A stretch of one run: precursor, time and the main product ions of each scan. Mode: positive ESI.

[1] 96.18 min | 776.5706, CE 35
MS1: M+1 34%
758.9406 / 43.1; 757.7495 / 17.5; 741.2050 / 4.7; 729.8792 / 4.2; 718.8229 / 5.0; 706.5980 / 4.2; 655.1894 / 7.3; 602.9156 / 4.3; 591.3477 / 100.0; 547.2847 / 6.3; 545.7170 / 8.0; 521.8276 / 5.1; 445.2236 / 5.4; 441.1995 / 4.4; 341.3138 / 6.2; 336.9891 / 4.2; 309.0928 / 7.2; 265.1779 / 9.8

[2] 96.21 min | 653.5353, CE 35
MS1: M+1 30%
636.7045 / 4.6; 635.5864 / 100.0; 634.4244 / 5.5; 607.6935 / 3.1; 599.5508 / 4.6; 443.4172 / 4.9; 403.3589 / 4.8; 401.2227 / 3.1; 387.2767 / 5.1; 265.2274 / 4.0

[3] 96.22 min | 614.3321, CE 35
597.4528 / 100.0; 596.5726 / 87.1; 595.5084 / 88.8; 583.6693 / 18.0; 577.6573 / 14.4; 569.6476 / 28.1; 568.5008 / 33.0; 567.3026 / 54.6; 564.6235 / 15.8; 561.4872 / 16.5; 556.5330 / 18.4; 555.2191 / 16.0; 553.8224 / 20.6; 509.5110 / 14.0; 479.1793 / 18.3; 282.3361 / 19.8; 226.9079 / 13.6; 221.0728 / 13.1

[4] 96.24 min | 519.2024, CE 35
501.4804 / 7.3; 500.4689 / 3.5; 487.2757 / 5.6; 431.4299 / 3.0; 372.3189 / 8.9; 371.2532 / 100.0

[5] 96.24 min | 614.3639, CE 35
597.2558 / 100.0; 596.4476 / 60.7; 595.5193 / 91.4; 579.4859 / 15.6; 577.7797 / 18.0; 573.2726 / 25.1; 569.3415 / 18.2; 568.6254 / 13.5; 567.6860 / 82.2; 565.3251 / 20.3; 546.6478 / 13.8; 509.5178 / 32.0; 485.2047 / 15.3; 429.4692 / 27.1; 410.4690 / 28.2; 351.0627 / 13.7; 293.3467 / 19.9; 245.1028 / 14.6

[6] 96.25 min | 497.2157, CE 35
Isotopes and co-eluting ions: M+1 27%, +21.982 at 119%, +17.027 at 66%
479.4213 / 84.6; 466.3367 / 11.5; 465.3682 / 11.0; 460.9625 / 13.4; 451.4296 / 14.0; 439.2470 / 10.9; 437.2962 / 32.6; 396.4649 / 14.7; 393.2495 / 11.4; 349.0748 / 69.1; 330.9304 / 65.5; 325.2063 / 11.8; 323.1728 / 13.2; 296.1722 / 13.8; 248.8642 / 71.2; 230.8113 / 15.9; 166.9193 / 24.8; 148.9505 / 100.0

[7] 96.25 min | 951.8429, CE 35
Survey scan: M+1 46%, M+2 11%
935.8061 / 100.0; 934.2640 / 5.9; 915.3045 / 5.3; 701.5041 / 7.7; 697.6446 / 37.5; 431.1837 / 10.5

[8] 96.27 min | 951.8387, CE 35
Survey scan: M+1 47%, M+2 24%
935.9216 / 100.0; 934.6880 / 5.8; 933.8359 / 13.7; 932.6198 / 3.2; 905.7062 / 3.0; 904.1823 / 3.2; 891.7120 / 5.7; 805.6024 / 3.5; 701.5193 / 7.2; 698.8327 / 3.6; 697.5956 / 40.0; 449.4951 / 3.9; 447.3868 / 3.9; 431.1140 / 18.3

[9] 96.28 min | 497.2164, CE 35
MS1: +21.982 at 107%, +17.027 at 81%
480.2400 / 9.3; 479.4407 / 72.4; 478.6665 / 43.8; 465.4958 / 25.0; 455.2767 / 9.5; 437.5021 / 12.9; 436.3324 / 9.6; 423.3217 / 19.0; 396.7534 / 14.3; 349.2257 / 74.7; 331.0866 / 40.8; 325.1300 / 16.2; 296.2745 / 10.8; 295.2243 / 13.4; 248.9839 / 100.0; 230.7941 / 15.5; 166.9620 / 19.6; 148.9544 / 98.1

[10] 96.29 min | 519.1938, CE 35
501.4626 / 5.5; 500.6677 / 4.7; 487.3339 / 4.8; 372.3712 / 6.2; 371.2435 / 100.0

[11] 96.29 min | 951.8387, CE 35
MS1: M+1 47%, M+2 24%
937.0516 / 15.8; 935.8849 / 100.0; 935.0781 / 5.0; 934.4492 / 4.7; 701.5764 / 9.5; 698.5777 / 8.8; 697.6400 / 25.7; 431.3127 / 12.8

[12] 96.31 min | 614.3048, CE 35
597.3596 / 75.5; 596.4345 / 99.4; 595.4648 / 100.0; 578.5240 / 12.3; 575.7336 / 14.7; 569.4638 / 13.8; 568.5810 / 19.2; 567.7603 / 63.2; 555.4446 / 14.9; 553.4330 / 14.7; 540.4662 / 16.2; 524.3147 / 15.2; 513.6672 / 10.9; 498.5688 / 13.1; 461.3702 / 11.3; 441.2036 / 14.3; 383.2606 / 16.5; 367.2026 / 15.1

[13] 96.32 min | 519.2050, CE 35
501.5195 / 9.6; 500.4554 / 5.6; 487.4190 / 7.5; 473.2486 / 3.8; 461.4115 / 3.1; 372.3333 / 10.2; 371.2394 / 100.0

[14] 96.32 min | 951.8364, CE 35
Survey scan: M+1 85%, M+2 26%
943.7583 / 3.8; 935.8533 / 100.0; 934.4158 / 6.8; 933.3525 / 5.6; 928.5241 / 5.4; 914.1243 / 3.8; 863.3585 / 3.7; 701.3926 / 7.8; 699.0047 / 3.2; 697.6973 / 22.6; 696.6411 / 3.3; 683.4634 / 5.5; 464.9594 / 3.9; 450.4817 / 4.2; 431.3031 / 13.3

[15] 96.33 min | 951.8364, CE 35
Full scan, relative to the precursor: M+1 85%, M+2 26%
937.9643 / 44.2; 936.7722 / 100.0; 935.6481 / 27.7; 926.8265 / 3.1; 922.0317 / 3.6; 918.1483 / 11.4; 903.4844 / 3.7; 893.8173 / 3.2; 702.7280 / 7.1; 699.3876 / 6.2; 698.6983 / 22.4; 697.8150 / 15.4; 589.6411 / 4.2; 511.2593 / 3.8; 475.4290 / 3.6; 433.1968 / 4.6; 432.3436 / 11.3

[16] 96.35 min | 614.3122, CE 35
597.4893 / 100.0; 596.5831 / 77.0; 595.5791 / 96.2; 582.6325 / 29.7; 578.4042 / 23.3; 577.4617 / 24.4; 568.7550 / 24.3; 567.7485 / 72.6; 528.3875 / 38.5; 498.3842 / 16.1; 483.2405 / 20.7; 440.5181 / 19.0; 427.2188 / 29.8; 415.3578 / 17.3; 371.3798 / 19.8; 343.1105 / 17.9; 311.2974 / 21.5; 307.3022 / 29.2

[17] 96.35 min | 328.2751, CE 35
310.2413 / 100.0; 309.2297 / 46.0; 292.2307 / 5.9; 291.2213 / 4.1; 282.3441 / 4.4; 281.2522 / 4.1; 250.1897 / 6.3; 249.1710 / 7.9; 228.0769 / 4.8; 227.0618 / 4.6; 214.1262 / 4.7; 213.0409 / 7.5; 143.0085 / 4.7; 128.9511 / 6.5; 111.1144 / 3.6; 95.0250 / 3.8

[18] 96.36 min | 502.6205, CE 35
485.3899 / 100.0; 484.4290 / 39.7; 470.8031 / 4.5; 467.4174 / 4.4; 466.7428 / 6.2; 461.1870 / 5.2; 453.4005 / 4.7; 446.4498 / 4.5; 445.5264 / 4.8; 440.6823 / 4.9; 431.4434 / 6.1; 414.4874 / 7.5; 376.9466 / 9.1; 367.3579 / 5.1; 359.3160 / 5.7; 305.2363 / 4.7; 281.0242 / 10.7; 245.0727 / 5.4

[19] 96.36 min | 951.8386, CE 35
936.9927 / 32.0; 935.7912 / 100.0; 935.0715 / 6.9; 934.1954 / 5.4; 702.7876 / 3.0; 701.4142 / 6.1; 698.8186 / 10.3; 697.6802 / 39.3; 431.3705 / 8.5

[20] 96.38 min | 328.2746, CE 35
310.3219 / 100.0; 309.3270 / 75.6; 299.3008 / 3.2; 292.2943 / 4.2; 291.3602 / 5.8; 282.2216 / 3.6; 249.2784 / 7.4; 228.2178 / 6.8; 227.1806 / 4.9; 214.0898 / 5.4; 213.1101 / 9.1; 155.0448 / 6.4; 143.9829 / 3.2; 143.0263 / 5.3; 141.1021 / 3.2; 129.1142 / 5.5; 110.9394 / 3.5; 95.0713 / 3.3

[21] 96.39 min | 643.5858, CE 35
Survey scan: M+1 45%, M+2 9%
625.8165 / 61.2; 624.8740 / 100.0; 612.3650 / 13.8; 607.4487 / 19.1; 599.9344 / 16.9; 597.6440 / 23.9; 596.8972 / 19.5; 593.6296 / 20.3; 585.6798 / 28.1; 571.4432 / 23.0; 555.5510 / 21.4; 445.9968 / 12.5; 427.3279 / 14.6; 391.3654 / 17.7; 390.4299 / 13.4; 389.2690 / 25.7; 377.3073 / 14.0; 335.1902 / 13.1

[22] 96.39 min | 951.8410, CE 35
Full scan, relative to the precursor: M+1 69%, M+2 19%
937.9695 / 50.4; 936.9561 / 100.0; 936.1082 / 25.5; 935.0637 / 8.2; 918.2050 / 6.0; 910.3836 / 7.2; 865.3677 / 6.4; 848.4156 / 4.1; 811.3074 / 4.7; 743.8586 / 7.8; 701.9255 / 6.2; 699.7021 / 13.4; 698.7883 / 31.5; 698.0061 / 14.6; 682.4715 / 3.3; 432.3599 / 6.0; 431.2267 / 7.8; 279.1825 / 5.1

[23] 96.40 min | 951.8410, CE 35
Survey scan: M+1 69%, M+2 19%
936.8420 / 60.9; 935.8082 / 100.0; 934.6238 / 4.7; 933.8835 / 3.9; 917.5021 / 4.3; 844.4926 / 4.0; 701.2182 / 7.0; 698.7088 / 18.1; 697.5899 / 25.7; 683.4665 / 4.4; 500.8680 / 3.2; 433.1180 / 5.9; 431.0503 / 12.3; 415.3288 / 4.3

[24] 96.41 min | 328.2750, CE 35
310.2742 / 100.0; 309.2336 / 42.9; 292.3235 / 5.0; 250.2538 / 5.2; 249.1779 / 7.3; 228.1595 / 4.3; 227.1750 / 4.4; 214.1966 / 3.5; 213.1996 / 4.9; 154.8788 / 3.9; 143.0360 / 4.1; 130.0903 / 3.1; 129.0493 / 5.7; 111.0124 / 3.4

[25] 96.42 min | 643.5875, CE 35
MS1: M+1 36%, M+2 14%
634.7850 / 10.5; 626.3158 / 18.5; 625.4933 / 100.0; 624.5295 / 48.9; 614.9587 / 15.3; 606.9292 / 10.6; 601.9416 / 18.7; 599.4315 / 10.3; 597.6779 / 15.3; 596.9567 / 17.3; 593.8107 / 11.0; 585.6180 / 14.6; 547.6310 / 20.6; 410.1566 / 24.9; 409.2142 / 16.1; 390.8742 / 44.6; 359.3293 / 12.0; 341.2635 / 11.5

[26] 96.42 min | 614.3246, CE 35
597.4424 / 63.4; 596.5258 / 66.5; 595.4794 / 100.0; 585.7875 / 27.7; 583.3511 / 18.0; 578.1881 / 63.8; 570.0811 / 31.9; 568.6609 / 76.1; 567.6911 / 31.6; 556.8941 / 22.9; 554.9567 / 18.0; 547.4807 / 16.7; 539.6230 / 28.1; 521.3480 / 16.7; 511.9632 / 16.1; 485.8765 / 25.6; 368.3439 / 18.5; 358.3574 / 16.3

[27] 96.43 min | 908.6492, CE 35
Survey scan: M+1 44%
891.3649 / 100.0; 889.9712 / 30.3; 880.3752 / 4.2; 850.6906 / 4.1; 847.6871 / 5.4; 787.3791 / 5.0; 773.2296 / 6.2; 725.7109 / 5.6; 681.2999 / 8.2; 671.5128 / 3.8; 625.4811 / 11.1; 608.3326 / 5.2; 596.7838 / 4.3; 570.4328 / 3.8; 561.3704 / 4.0; 441.1731 / 3.7; 309.3182 / 4.0; 300.9796 / 3.7

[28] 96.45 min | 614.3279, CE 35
597.4865 / 96.8; 596.4470 / 100.0; 595.5248 / 94.5; 582.7764 / 14.3; 573.1193 / 12.8; 568.3105 / 16.9; 567.5583 / 64.8; 555.4570 / 13.3; 554.6849 / 26.6; 507.3357 / 14.6; 481.5384 / 18.7; 421.4551 / 14.1; 415.2834 / 21.7; 408.4080 / 14.4; 363.3436 / 16.2; 331.2892 / 13.7; 282.9807 / 14.1; 256.2933 / 20.3

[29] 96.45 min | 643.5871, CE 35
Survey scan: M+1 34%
634.5555 / 13.1; 626.3790 / 26.2; 625.5303 / 100.0; 624.7311 / 49.3; 597.5162 / 30.4; 585.6923 / 20.6; 562.6932 / 11.3; 527.4357 / 12.4; 487.2405 / 12.0; 451.3267 / 13.2; 433.2637 / 16.8; 409.6724 / 21.4; 407.4077 / 10.4; 377.1782 / 10.9; 376.2140 / 12.2; 371.6953 / 13.1; 335.4130 / 29.7; 331.3375 / 16.4

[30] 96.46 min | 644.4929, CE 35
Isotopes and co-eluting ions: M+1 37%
627.3618 / 17.8; 626.6555 / 22.7; 625.7968 / 15.7; 602.8969 / 3.9; 600.3646 / 3.0; 584.6848 / 3.8; 551.1974 / 3.0; 459.3754 / 100.0; 389.4055 / 4.5; 384.3577 / 4.5; 373.3187 / 4.8; 371.3141 / 5.0; 331.2559 / 4.0; 327.3126 / 3.9; 221.1013 / 7.0

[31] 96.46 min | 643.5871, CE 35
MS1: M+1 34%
627.7133 / 6.3; 626.7903 / 26.1; 625.6479 / 6.8; 609.2112 / 3.7; 600.6821 / 3.6; 599.5113 / 3.8; 459.2476 / 100.0; 415.3527 / 3.7; 371.2176 / 6.4; 221.0138 / 3.2

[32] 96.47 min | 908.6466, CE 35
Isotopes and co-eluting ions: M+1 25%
891.4183 / 100.0; 890.1819 / 19.6; 872.6813 / 15.5; 860.1722 / 5.5; 847.5238 / 8.7; 822.8698 / 5.3; 805.5445 / 5.1; 723.2952 / 5.2; 721.6362 / 5.0; 715.7728 / 10.5; 711.1375 / 5.0; 663.5417 / 8.6; 625.6201 / 6.3; 564.6216 / 5.2; 485.1625 / 6.7; 433.3479 / 8.3; 355.2953 / 5.4; 344.7110 / 7.9

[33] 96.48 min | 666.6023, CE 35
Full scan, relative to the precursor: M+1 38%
649.7021 / 100.0; 648.9857 / 21.4; 623.2299 / 6.1; 621.2906 / 12.9; 607.8293 / 6.9; 603.6489 / 10.1; 595.5488 / 5.2; 563.3638 / 5.2; 483.9348 / 5.5; 469.1801 / 5.2; 457.3781 / 6.0; 439.3952 / 8.2; 407.0592 / 6.5; 399.1783 / 8.6; 389.1319 / 5.3; 385.3522 / 6.9; 311.3339 / 11.0; 266.9551 / 5.5

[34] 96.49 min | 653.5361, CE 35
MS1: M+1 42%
637.6740 / 5.7; 636.6035 / 59.7; 635.6006 / 100.0; 600.8784 / 4.3; 599.6843 / 8.9; 471.2802 / 3.1; 444.4204 / 3.9; 431.3011 / 3.6; 425.3561 / 3.0; 403.4199 / 12.4; 402.4867 / 4.3; 401.3594 / 3.8; 390.4253 / 3.1; 387.2341 / 5.2; 383.3315 / 3.3; 323.2812 / 7.1; 265.3134 / 5.8

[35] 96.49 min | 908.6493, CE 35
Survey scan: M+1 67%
891.3993 / 100.0; 889.7969 / 12.6; 872.6718 / 4.2; 862.2975 / 3.9; 847.8574 / 3.6; 827.4450 / 4.5; 809.3826 / 4.3; 759.2962 / 7.4; 693.6198 / 3.6; 675.4487 / 4.8; 609.3274 / 4.0; 476.7610 / 3.1; 397.1378 / 3.9; 353.2628 / 3.3; 309.3255 / 3.0; 300.9880 / 3.3

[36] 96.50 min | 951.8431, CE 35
937.9698 / 40.5; 936.9096 / 100.0; 935.8806 / 11.7; 753.4380 / 3.2; 702.6666 / 5.0; 701.4540 / 5.9; 699.8135 / 5.2; 698.8482 / 22.9; 697.5345 / 11.5; 679.4142 / 3.7; 448.9677 / 3.5; 433.4252 / 4.2; 432.2615 / 5.0; 431.3093 / 13.5

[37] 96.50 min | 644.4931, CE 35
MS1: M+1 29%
627.4604 / 13.9; 626.5882 / 16.5; 625.6218 / 10.3; 608.6053 / 3.5; 599.5357 / 4.0; 586.0588 / 3.6; 459.2478 / 100.0

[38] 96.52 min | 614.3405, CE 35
597.5744 / 52.1; 596.8060 / 59.1; 595.8137 / 100.0; 594.9511 / 16.5; 583.2353 / 9.8; 577.1543 / 14.7; 568.5804 / 12.9; 567.7618 / 59.5; 564.2701 / 10.4; 555.7952 / 12.1; 546.6346 / 11.2; 509.5627 / 10.2; 441.4182 / 14.9; 397.2994 / 10.0; 371.0062 / 11.7; 369.2911 / 10.5; 311.1276 / 10.7; 265.0959 / 11.1

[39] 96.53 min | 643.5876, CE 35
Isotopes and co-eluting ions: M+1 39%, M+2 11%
627.1125 / 32.9; 626.1212 / 16.8; 608.7581 / 5.8; 597.9465 / 3.1; 577.5169 / 3.6; 459.3669 / 100.0; 371.3311 / 4.6; 327.0931 / 3.0

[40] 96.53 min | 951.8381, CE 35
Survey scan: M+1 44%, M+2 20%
938.0054 / 32.7; 936.9006 / 100.0; 935.5393 / 10.1; 910.4739 / 4.5; 907.1923 / 3.8; 703.5475 / 3.9; 699.7247 / 6.0; 698.5255 / 26.9; 697.3990 / 6.7; 684.2671 / 6.7; 461.1993 / 3.3; 432.2642 / 8.8; 431.2669 / 7.4; 398.1625 / 3.7

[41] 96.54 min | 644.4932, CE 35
627.3310 / 11.0; 626.5095 / 15.4; 625.6252 / 12.2; 612.2599 / 4.2; 599.5579 / 3.9; 459.2755 / 100.0; 441.1788 / 3.1; 415.3163 / 4.6; 389.2425 / 3.1; 371.1838 / 4.6; 353.1996 / 3.7; 309.0229 / 4.7; 265.1957 / 5.6; 221.1276 / 3.6

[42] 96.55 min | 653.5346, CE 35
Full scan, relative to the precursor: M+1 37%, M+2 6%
637.3874 / 3.8; 635.5109 / 100.0; 617.6226 / 4.4; 599.7344 / 5.3; 471.3351 / 4.0; 403.2134 / 12.5; 401.4352 / 4.2; 389.2744 / 3.6; 387.3698 / 6.7; 383.2661 / 3.3; 323.1512 / 3.4; 265.2090 / 3.6

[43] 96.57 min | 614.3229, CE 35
597.4657 / 58.4; 596.5483 / 100.0; 595.5294 / 52.3; 586.5798 / 9.9; 577.2600 / 10.4; 572.8335 / 17.8; 570.6004 / 15.1; 568.6393 / 33.5; 567.7643 / 74.9; 556.2079 / 10.3; 539.2574 / 25.9; 467.1966 / 12.7; 415.1965 / 39.6; 363.3229 / 12.4; 325.3845 / 10.3; 307.3298 / 10.4; 295.1808 / 10.2; 221.2796 / 10.9

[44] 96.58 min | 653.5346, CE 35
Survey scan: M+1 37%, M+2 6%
637.4316 / 3.8; 636.5911 / 100.0; 635.6268 / 99.2; 617.7548 / 3.4; 608.9622 / 3.4; 607.9832 / 3.8; 599.5510 / 6.0; 570.3920 / 3.5; 471.4841 / 3.4; 443.3064 / 7.7; 403.4420 / 14.2; 389.3491 / 6.3; 387.2214 / 8.4; 383.3963 / 6.8; 324.3189 / 5.1; 323.2911 / 4.1

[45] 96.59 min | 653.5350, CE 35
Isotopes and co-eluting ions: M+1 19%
637.6932 / 3.2; 636.4130 / 5.3; 635.6290 / 100.0; 634.9760 / 13.3; 607.3817 / 4.4; 599.6104 / 6.4; 443.5290 / 4.0; 439.5281 / 4.1; 403.3711 / 9.0; 401.3099 / 4.9; 389.2982 / 3.7; 387.3154 / 6.4

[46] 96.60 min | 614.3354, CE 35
597.5499 / 73.1; 596.4902 / 100.0; 595.5900 / 99.5; 578.4763 / 49.8; 573.5998 / 27.5; 568.5234 / 36.2; 567.5847 / 91.8; 565.3309 / 26.4; 539.3363 / 26.5; 525.5581 / 16.7; 509.4417 / 16.6; 445.3973 / 20.6; 419.4698 / 17.3; 415.2944 / 46.7; 405.1132 / 21.2; 349.1074 / 16.4; 341.3102 / 20.6; 331.1305 / 17.9

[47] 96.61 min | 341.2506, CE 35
325.1362 / 4.8; 324.3822 / 3.1; 323.1794 / 100.0; 305.2056 / 6.5; 295.2299 / 3.4; 251.1870 / 6.2; 247.3046 / 5.5; 211.1114 / 3.3; 173.0982 / 4.3; 169.1429 / 3.7; 158.9314 / 3.3; 143.0504 / 3.4; 135.0437 / 4.2; 121.0614 / 5.4

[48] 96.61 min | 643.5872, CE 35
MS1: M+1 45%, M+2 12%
627.3325 / 23.9; 626.4399 / 6.1; 625.6922 / 5.9; 608.4225 / 7.0; 599.3472 / 5.1; 597.7199 / 4.1; 539.4627 / 3.0; 459.2409 / 100.0; 371.2886 / 5.7; 265.1973 / 4.7

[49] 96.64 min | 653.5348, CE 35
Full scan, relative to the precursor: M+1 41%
637.2314 / 3.8; 635.6492 / 100.0; 635.0085 / 18.9; 617.6746 / 3.6; 607.2554 / 6.3; 599.7491 / 3.6; 443.4490 / 6.4; 403.4598 / 9.3; 401.3414 / 3.2; 389.3785 / 6.0; 387.2992 / 6.1; 323.3682 / 6.9

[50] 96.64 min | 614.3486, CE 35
597.4601 / 51.4; 596.5294 / 100.0; 595.5574 / 82.5; 583.4095 / 25.3; 579.7551 / 16.2; 569.5089 / 26.6; 568.6664 / 29.2; 567.7090 / 83.2; 557.3782 / 17.4; 554.7078 / 21.3; 547.5533 / 18.1; 540.9490 / 19.3; 509.5707 / 20.6; 484.0694 / 15.7; 437.2863 / 14.7; 425.3791 / 17.2; 415.2891 / 57.7; 369.3116 / 15.1

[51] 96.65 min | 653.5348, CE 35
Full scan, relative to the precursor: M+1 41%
637.6583 / 6.6; 636.6653 / 99.7; 635.6542 / 100.0; 622.7100 / 4.7; 599.8667 / 3.8; 599.1650 / 4.6; 471.4730 / 5.0; 443.4114 / 12.1; 439.2809 / 4.9; 404.4103 / 6.3; 403.2316 / 19.3; 401.4234 / 10.7; 389.2291 / 8.2; 387.0947 / 6.9; 383.2023 / 4.0; 324.2613 / 4.9; 323.2993 / 6.0; 265.2644 / 9.4

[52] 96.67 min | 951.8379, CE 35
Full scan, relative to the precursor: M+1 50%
935.9206 / 100.0; 935.0997 / 10.1; 933.4520 / 15.9; 702.9911 / 3.2; 697.6998 / 19.6; 697.0345 / 7.0; 683.2885 / 3.4; 448.8777 / 5.0; 433.2284 / 5.3; 431.2790 / 10.4; 335.6719 / 3.5

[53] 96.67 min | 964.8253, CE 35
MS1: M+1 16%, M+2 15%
949.8760 / 76.0; 947.7177 / 100.0; 946.6777 / 42.5; 921.9186 / 16.5; 918.9269 / 17.3; 907.8117 / 10.9; 830.4234 / 12.7; 794.6151 / 10.6; 741.4728 / 12.0; 739.6041 / 25.5; 732.4245 / 12.4; 711.7452 / 15.4; 702.1241 / 23.0; 697.4590 / 65.2; 691.4661 / 10.7; 683.7036 / 45.5; 649.8885 / 16.1; 473.1234 / 12.9

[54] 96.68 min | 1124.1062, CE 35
1113.1223 / 48.8; 1105.6754 / 62.2; 1082.5239 / 17.2; 1078.3970 / 18.0; 1061.4407 / 20.3; 1052.4209 / 28.1; 1049.6455 / 22.9; 1009.6240 / 100.0; 920.5203 / 16.5; 891.5082 / 63.6; 888.1122 / 76.8; 879.4313 / 27.4; 878.1663 / 22.9; 776.2009 / 19.4; 745.5794 / 21.2; 655.3071 / 26.5; 593.3126 / 38.8; 377.2767 / 45.9

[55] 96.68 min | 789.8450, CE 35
773.4592 / 28.3; 772.6605 / 33.8; 771.7778 / 100.0; 762.7150 / 30.9; 753.8940 / 12.8; 745.5010 / 21.6; 733.3111 / 28.6; 727.4456 / 19.2; 714.3948 / 17.3; 708.4078 / 13.6; 676.5409 / 18.7; 667.9081 / 15.3; 659.6880 / 14.2; 507.3052 / 15.8; 473.0625 / 16.3; 426.4332 / 14.8; 374.9013 / 18.2; 359.2344 / 15.6

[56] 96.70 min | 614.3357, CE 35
597.4590 / 72.7; 596.5314 / 100.0; 595.6800 / 79.2; 577.3525 / 11.5; 568.4933 / 41.3; 567.4997 / 48.7; 557.4222 / 11.2; 553.5101 / 20.2; 537.3082 / 14.9; 509.6058 / 19.5; 426.1451 / 12.3; 415.2186 / 63.8; 379.4299 / 26.2; 327.2028 / 18.6; 325.0645 / 11.3; 295.1671 / 12.3; 283.0877 / 10.8; 221.1148 / 14.5

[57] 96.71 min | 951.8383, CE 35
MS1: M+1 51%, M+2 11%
936.0179 / 100.0; 935.2590 / 31.9; 933.3975 / 13.0; 876.4604 / 3.2; 809.8515 / 3.4; 757.2637 / 3.5; 707.7112 / 6.4; 702.8647 / 4.8; 701.6508 / 10.8; 697.7621 / 37.9; 697.0311 / 4.8; 685.5801 / 3.3; 683.2868 / 6.2; 653.6743 / 3.2; 627.4984 / 3.7; 589.4661 / 3.9; 449.1882 / 4.7; 431.1255 / 9.8

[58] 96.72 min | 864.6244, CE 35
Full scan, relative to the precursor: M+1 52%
847.4522 / 100.0; 846.4346 / 21.4; 845.3421 / 3.8; 833.9579 / 4.7; 828.8813 / 5.6; 818.5804 / 3.8; 798.0291 / 4.0; 777.7864 / 12.1; 759.2568 / 5.6; 750.9633 / 4.3; 679.4254 / 28.7; 615.7092 / 4.8; 607.6968 / 5.0; 397.3110 / 5.7; 352.9798 / 8.6; 352.2821 / 4.9; 348.9439 / 4.6; 300.7632 / 13.8

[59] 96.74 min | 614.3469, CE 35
597.6357 / 22.3; 596.7608 / 100.0; 595.5775 / 54.1; 586.2604 / 17.4; 572.9967 / 11.7; 568.6984 / 11.8; 567.7433 / 29.6; 557.2858 / 12.8; 550.7410 / 17.9; 513.5961 / 13.0; 499.4728 / 9.4; 429.3232 / 9.4; 425.3765 / 15.5; 417.0193 / 10.1; 415.3421 / 56.8; 397.3984 / 9.8; 369.7515 / 9.8; 309.2772 / 11.9

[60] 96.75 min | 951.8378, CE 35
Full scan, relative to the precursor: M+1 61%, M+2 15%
935.9870 / 100.0; 935.2749 / 25.4; 933.7192 / 8.6; 819.7416 / 3.1; 697.6315 / 37.1; 683.4069 / 4.3; 559.2322 / 3.8; 449.1110 / 4.0; 431.2894 / 8.6

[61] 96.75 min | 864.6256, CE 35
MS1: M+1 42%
847.4269 / 100.0; 845.9981 / 22.6; 820.9443 / 5.4; 818.0867 / 9.3; 808.0632 / 4.2; 803.3541 / 9.1; 796.9631 / 4.4; 689.0972 / 3.9; 679.3151 / 17.9; 573.0849 / 6.9; 565.0971 / 4.9; 527.3828 / 4.1; 397.0906 / 3.1; 355.2415 / 3.1; 301.1377 / 4.3; 291.0768 / 3.1

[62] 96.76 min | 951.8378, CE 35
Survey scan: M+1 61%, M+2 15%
936.9166 / 45.1; 935.8824 / 100.0; 935.2226 / 23.7; 831.5012 / 4.5; 702.5038 / 3.7; 701.5225 / 4.1; 698.6183 / 10.7; 697.6545 / 37.2; 683.4720 / 5.4; 451.2670 / 3.9; 449.0353 / 5.5; 433.2628 / 3.3; 432.2520 / 3.6; 431.3118 / 13.3

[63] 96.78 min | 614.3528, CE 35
597.4684 / 81.5; 596.5543 / 62.9; 595.6793 / 100.0; 581.5198 / 10.9; 567.4918 / 49.4; 565.4158 / 16.2; 564.5300 / 11.6; 559.1189 / 11.8; 553.4880 / 27.0; 547.3395 / 17.0; 539.0765 / 19.8; 509.6004 / 11.2; 415.2432 / 91.5; 351.2962 / 13.4; 327.3611 / 16.1; 265.1255 / 12.6; 228.0887 / 11.3; 221.0546 / 11.9

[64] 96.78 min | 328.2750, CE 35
310.2628 / 100.0; 309.2376 / 48.3; 292.2807 / 3.3; 291.2398 / 4.3; 282.2731 / 6.0; 250.2821 / 7.0; 249.2342 / 5.6; 227.0349 / 5.0; 214.1455 / 4.3; 213.0474 / 5.9; 155.0543 / 4.0; 143.0270 / 4.9; 128.9627 / 8.0; 111.0836 / 4.8

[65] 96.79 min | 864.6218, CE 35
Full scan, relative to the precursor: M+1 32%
847.5038 / 100.0; 846.0753 / 8.8; 818.1506 / 3.7; 800.8173 / 6.6; 759.2259 / 3.3; 709.6902 / 3.8; 679.3193 / 8.7; 564.7981 / 3.7; 453.4320 / 3.7; 353.2273 / 8.4; 301.1113 / 7.3

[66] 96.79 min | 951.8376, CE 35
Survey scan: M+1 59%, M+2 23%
951.8511 / 5.2; 936.8931 / 39.8; 935.8462 / 100.0; 935.1559 / 10.0; 831.5482 / 3.2; 701.5513 / 4.1; 698.7125 / 11.8; 697.6425 / 36.6; 683.1509 / 7.5; 449.2385 / 4.2; 432.7200 / 4.4; 431.2852 / 9.2

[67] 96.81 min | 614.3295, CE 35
597.4963 / 58.7; 596.6331 / 39.3; 595.7534 / 61.6; 583.3948 / 11.4; 577.3517 / 9.5; 569.1422 / 19.3; 568.4116 / 20.5; 567.5849 / 38.0; 557.4896 / 12.5; 554.6285 / 10.8; 533.8507 / 11.0; 483.1539 / 9.3; 429.5043 / 16.3; 415.3448 / 100.0; 394.9800 / 9.1; 349.1483 / 9.9; 313.2020 / 11.2; 308.9148 / 12.3

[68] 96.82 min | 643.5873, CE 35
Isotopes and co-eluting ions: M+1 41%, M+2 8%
626.5215 / 25.5; 625.7266 / 73.5; 624.9832 / 100.0; 611.6407 / 18.0; 601.6415 / 10.9; 597.1527 / 16.8; 584.7144 / 9.5; 583.5611 / 15.6; 575.3775 / 13.1; 565.1982 / 19.6; 543.5684 / 12.5; 500.3638 / 11.5; 415.6818 / 14.0; 397.2892 / 11.5; 392.3741 / 12.3; 391.4723 / 13.6; 371.1492 / 11.1; 312.2739 / 9.6

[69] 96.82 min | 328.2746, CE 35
310.2982 / 100.0; 309.2317 / 81.3; 292.3427 / 6.3; 291.2927 / 4.3; 281.2284 / 3.5; 249.2440 / 9.6; 228.1596 / 3.8; 227.1402 / 7.9; 214.1223 / 4.4; 213.0899 / 7.9; 155.1293 / 6.0; 141.0260 / 3.3; 130.9754 / 3.7; 129.0900 / 7.7; 111.1057 / 5.1; 97.0553 / 4.1

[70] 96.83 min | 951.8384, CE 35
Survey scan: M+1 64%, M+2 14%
936.8896 / 41.4; 935.8201 / 100.0; 934.9561 / 7.6; 831.3054 / 7.0; 701.4737 / 7.4; 698.6014 / 9.9; 697.5605 / 34.9; 683.3745 / 3.8; 477.5195 / 6.0; 431.5178 / 7.8; 430.8547 / 6.5

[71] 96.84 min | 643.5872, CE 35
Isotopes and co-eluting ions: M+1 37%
626.4045 / 37.6; 625.6374 / 32.5; 624.9418 / 100.0; 614.6645 / 15.7; 606.9869 / 13.1; 599.7240 / 20.1; 597.1486 / 32.9; 584.3362 / 12.3; 583.3853 / 31.3; 580.2584 / 12.7; 569.1649 / 14.0; 511.3526 / 12.2; 432.8254 / 11.0; 425.2425 / 10.3; 423.3245 / 14.6; 409.8694 / 11.2; 391.2722 / 18.0; 383.6815 / 11.7

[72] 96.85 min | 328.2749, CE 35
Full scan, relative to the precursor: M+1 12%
310.3800 / 100.0; 309.3539 / 82.2; 292.2245 / 5.4; 291.2387 / 3.6; 282.2642 / 6.3; 281.3080 / 5.0; 250.2894 / 6.2; 249.2226 / 8.2; 228.1481 / 5.2; 227.1025 / 5.9; 214.1138 / 6.1; 213.0050 / 7.5; 155.0267 / 6.9; 143.1801 / 5.4; 128.9087 / 8.9; 123.0876 / 3.3; 111.0953 / 4.3; 97.0856 / 3.8

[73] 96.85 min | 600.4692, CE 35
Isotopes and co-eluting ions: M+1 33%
583.4189 / 7.8; 582.5811 / 21.4; 415.2629 / 100.0; 309.1081 / 3.8

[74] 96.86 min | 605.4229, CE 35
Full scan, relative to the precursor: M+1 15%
588.6404 / 4.7; 587.6387 / 42.6; 586.8088 / 22.4; 575.4775 / 3.7; 573.3932 / 8.4; 569.1271 / 6.2; 561.5800 / 6.7; 559.2528 / 4.6; 547.4275 / 5.3; 545.5928 / 12.8; 527.2141 / 3.9; 519.2210 / 4.7; 517.5584 / 4.4; 515.6075 / 3.8; 438.3439 / 17.0; 437.3050 / 100.0; 415.6771 / 4.9; 327.2473 / 4.7

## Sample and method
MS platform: LTQ-FT (Thermo Fisher Scientific)
Sample: blank or medium control
Title: LC-MS analysis of parsley
Repository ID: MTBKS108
